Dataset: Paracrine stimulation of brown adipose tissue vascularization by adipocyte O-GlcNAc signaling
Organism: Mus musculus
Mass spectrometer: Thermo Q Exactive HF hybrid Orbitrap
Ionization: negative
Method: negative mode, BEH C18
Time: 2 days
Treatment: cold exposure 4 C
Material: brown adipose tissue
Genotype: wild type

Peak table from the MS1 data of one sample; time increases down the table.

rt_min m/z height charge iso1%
10.29 94.3198 2.0e4 - -
10.29 151.0402 1.8e4 - -
10.29 87.3105 1.8e4 - -
10.29 126.0310 1.7e4 - -
10.29 85.0295 1.5e4 - -
10.30 585.4862 2.4e5 1 43
10.30 282.2606 2.3e5 - -
10.30 279.9491 2.2e5 - -
10.30 704.3389 2.1e5 1 32
10.30 282.5567 2.0e5 - -
10.30 281.9303 1.7e5 - -
10.30 613.5244 1.4e5 1 57
10.30 317.2249 1.2e5 - -
10.30 760.4954 1.1e5 1 38
10.30 242.1760 9.3e4 1 25
10.30 653.5847 9.0e4 1 54
10.30 772.3275 6.1e4 - -
10.30 627.5400 5.5e4 - -
10.30 302.9838 4.7e4 - -
10.30 367.2853 4.7e4 - -
10.30 319.2222 4.5e4 - -
10.30 171.0776 3.5e4 - -
10.30 260.0150 3.4e4 - -
10.30 168.9488 3.3e4 - -
10.30 143.0714 2.7e4 - -
10.30 405.2678 2.6e4 - -
10.30 127.0150 2.6e4 - -
10.30 94.9904 2.5e4 - -
10.30 393.2853 2.3e4 - -
10.30 153.0194 2.2e4 - -
10.30 201.0768 2.0e4 - -
10.30 116.9286 1.8e4 - -
10.31 399.2512 2.8e5 1 23
10.31 508.3401 1.5e5 1 35
10.31 82.8175 1.1e5 - -
10.31 126.9051 9.5e4 - -
10.31 142.0925 9.3e4 - -
10.31 295.2279 6.1e4 - -
10.31 125.0008 5.9e4 - -
10.31 103.0401 4.9e4 - -
